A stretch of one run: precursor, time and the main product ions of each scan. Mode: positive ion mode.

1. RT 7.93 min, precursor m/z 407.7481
strong (>30%): 163.0134 184.0719 264.2673 335.1677
medium (5-30%): 125.0010 174.9906 185.0076 189.0068 334.1681 337.2020

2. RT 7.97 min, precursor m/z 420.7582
strong (>30%): 124.9995 163.0131 174.9889 184.0717 189.0051 333.1551 334.1690 335.1638
medium (5-30%): 181.0206 185.0078

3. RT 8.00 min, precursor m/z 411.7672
strong (>30%): 337.2032
medium (5-30%): 163.0145 184.0736 216.9760 319.1923 321.2127 338.2053 339.2166 355.2117 357.2232

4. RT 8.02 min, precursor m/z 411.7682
strong (>30%): 163.0138 319.1953 337.2025
medium (5-30%): 86.0995 125.0002 184.0745 189.0053 338.2048 339.2177 355.2169

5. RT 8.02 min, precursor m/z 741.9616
strong (>30%): 184.0737 264.2664
medium (5-30%): 126.0532 144.0639 186.0746 204.0824 265.2721 282.2749 290.0829 684.4985

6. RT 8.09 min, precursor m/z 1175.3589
strong (>30%): 184.0719
medium (5-30%): 146.9783 758.5676 780.5494 781.5578 784.5959 786.5909 806.5635 807.5720 808.5806

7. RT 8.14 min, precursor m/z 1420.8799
strong (>30%): 184.0733
medium (5-30%): 184.0480 185.0836 186.0823 219.1149 522.3782 784.5867 785.5818 786.5970 806.5770

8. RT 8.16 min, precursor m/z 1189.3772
strong (>30%): 184.0720
medium (5-30%): 146.9799 747.4927 784.5853 785.5864 786.5992 806.5640 807.5684 808.5783 809.5855

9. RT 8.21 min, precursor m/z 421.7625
strong (>30%): 124.9979 163.0158 184.0716 189.0037 335.1649
medium (5-30%): 167.0359 170.9937 174.9881 333.1585 334.1640

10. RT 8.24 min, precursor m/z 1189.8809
strong (>30%): 184.0722 808.5827
medium (5-30%): 146.9824 749.5132 784.5842 786.5992 787.6077 806.5638 807.5666 809.5863

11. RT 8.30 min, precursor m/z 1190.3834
strong (>30%): 184.0720
medium (5-30%): 146.9812 749.5090 784.5807 785.5846 786.5996 787.6039 806.5649 808.5807 809.5818

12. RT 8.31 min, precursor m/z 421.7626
strong (>30%): 124.9987 157.0149 163.0160 174.9882 184.0717 185.0094 189.0042 334.1718 335.1679
medium (5-30%): 201.0037

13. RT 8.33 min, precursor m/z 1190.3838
strong (>30%): 184.0721
medium (5-30%): 146.9810 749.5067 784.5840 786.5974 787.6008 806.5684 808.5820 809.5916 810.5864

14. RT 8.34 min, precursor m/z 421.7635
strong (>30%): 125.0005 163.0152 174.9898 184.0730 189.0061 334.1675 335.1680
medium (5-30%): 140.9840 167.0359 185.0122

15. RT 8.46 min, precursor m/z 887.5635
strong (>30%): 184.0724 341.3044 627.5316 628.5361
medium (5-30%): 203.1810 304.0081 342.3129 502.3273 506.3563 629.5419

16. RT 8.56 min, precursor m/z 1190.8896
strong (>30%): 184.0717 808.5833
medium (5-30%): 146.9804 749.5123 786.6007 787.6010 788.6089 806.5726 809.5903 810.5903

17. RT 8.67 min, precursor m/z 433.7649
strong (>30%): 184.0724
medium (5-30%): 124.9984 163.0122 181.0283 185.0085 189.0049 191.0002 229.0353 249.0502 265.2674

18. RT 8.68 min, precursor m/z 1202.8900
strong (>30%): 184.0731 808.5853
medium (5-30%): 625.5165 749.5068 786.6011 787.6035 809.5862 810.5979 811.6090 832.5756

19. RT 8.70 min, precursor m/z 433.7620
strong (>30%): 163.0154 184.0738
medium (5-30%): 124.9978 169.0146 174.9906 181.0267 181.0503 203.0222 264.2637 359.1675

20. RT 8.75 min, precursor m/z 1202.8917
strong (>30%): 184.0723
medium (5-30%): 146.9809 773.5134 786.5981 787.6039 808.5794 809.5838 810.5965 832.5845 833.5914

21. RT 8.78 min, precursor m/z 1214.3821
strong (>30%): 184.0724 832.5800
medium (5-30%): 773.5099 786.6005 787.5979 808.5803 809.5950 810.6036 811.5961 833.5872

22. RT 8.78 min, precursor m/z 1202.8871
strong (>30%): 184.0726 808.5825
medium (5-30%): 146.9810 650.5269 749.5175 786.5997 787.6043 809.5873 810.5994 832.5780

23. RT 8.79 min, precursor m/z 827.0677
strong (>30%): 184.0723
medium (5-30%): 502.3283 506.3568 526.3306
weak (<5%): 185.0753 503.3338 527.3281

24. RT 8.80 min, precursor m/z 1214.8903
strong (>30%): 184.0724 832.5840
medium (5-30%): 649.5134 773.5104 786.5987 808.5824 809.5888 810.6047 811.5986 833.5909

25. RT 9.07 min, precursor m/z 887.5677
strong (>30%): 184.0716 341.3065 627.5314 628.5381
medium (5-30%): 203.1816 269.2239 283.0165 339.2864 342.3057 629.5491

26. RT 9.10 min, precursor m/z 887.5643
strong (>30%): 184.0726 341.3019 627.5336 628.5396
medium (5-30%): 203.1788 283.0224 342.3091 502.3126 629.5396 630.5488

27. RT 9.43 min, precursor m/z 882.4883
strong (>30%): 305.9790 882.4894
medium (5-30%): 184.0700 283.0176 303.9819 306.9814 307.9731 577.5098 603.5316 604.5336

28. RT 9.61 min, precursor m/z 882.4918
strong (>30%): 305.9801
medium (5-30%): 184.0700 283.0161 306.9820 307.9763 603.5325 604.5334 882.4935
weak (<5%): 303.9818 578.5299

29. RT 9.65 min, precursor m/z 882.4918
strong (>30%): 305.9789 882.4918
medium (5-30%): 104.1068 184.0759 283.0153 306.9828 307.9843 577.5148 603.5372 604.5461

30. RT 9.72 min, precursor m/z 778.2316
strong (>30%): 146.9792 184.0735 299.0596 355.0685 356.0720 359.0320
medium (5-30%): 223.0637 300.0583 371.1009 723.4993

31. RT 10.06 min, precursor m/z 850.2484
strong (>30%): 299.0618 355.0691 371.1001
medium (5-30%): 184.0719 223.0627 300.0598 356.0697 357.0654 359.0276 429.0887

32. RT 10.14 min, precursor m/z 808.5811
strong (>30%): 184.0724
medium (5-30%): 146.9810 185.0758 623.5105 625.5145 626.5190 749.5080 806.5640 808.5756
weak (<5%): 604.5374

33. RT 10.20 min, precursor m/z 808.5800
strong (>30%): 184.0730
medium (5-30%): 146.9797 603.5333 623.5023 625.5096 626.5248 749.4925 750.5129 808.5836
weak (<5%): 806.5768

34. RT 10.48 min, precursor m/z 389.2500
strong (>30%): 387.2349 389.2474
medium (5-30%): 107.9680 149.0210 162.0615 249.1050 253.1211 304.2029 361.1290 387.2663

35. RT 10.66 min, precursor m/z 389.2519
strong (>30%): 387.2353 389.2509
medium (5-30%): 133.1032 149.0220 163.0864 223.0632 316.1149 386.3063 387.1885 387.2741

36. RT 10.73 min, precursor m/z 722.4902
strong (>30%): 495.2654 496.2705 551.3268 552.3294 607.3887 663.4512
medium (5-30%): 439.2026 440.2082 608.3967 664.4595

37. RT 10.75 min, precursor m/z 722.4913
strong (>30%): 495.2649 496.2663 551.3290 552.3367 607.3898 608.3927 663.4541
medium (5-30%): 439.2030 664.4586 685.4393

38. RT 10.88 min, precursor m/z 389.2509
strong (>30%): 387.2321 387.2657 389.2490
medium (5-30%): 111.0512 149.0261 189.1651 227.0182 267.0025 345.2857 387.1698

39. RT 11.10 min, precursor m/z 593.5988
strong (>30%): 309.3287 310.3084 311.3106
medium (5-30%): 133.0846 282.2736 307.0704 312.3205 327.3318
weak (<5%): 285.0063 593.5972

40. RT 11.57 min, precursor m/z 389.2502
strong (>30%): 389.2509
medium (5-30%): 225.0510 387.2308 387.2678
weak (<5%): 101.0695

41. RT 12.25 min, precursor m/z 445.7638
strong (>30%): 124.9983 163.0147 184.0726 383.1651
medium (5-30%): 166.0632 166.9987 181.0242 189.0034 382.1646 384.1620

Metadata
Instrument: impact
Study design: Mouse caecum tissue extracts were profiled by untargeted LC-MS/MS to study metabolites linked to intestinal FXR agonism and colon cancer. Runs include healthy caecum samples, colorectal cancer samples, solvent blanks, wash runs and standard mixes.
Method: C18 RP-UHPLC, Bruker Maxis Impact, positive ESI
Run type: blank
Data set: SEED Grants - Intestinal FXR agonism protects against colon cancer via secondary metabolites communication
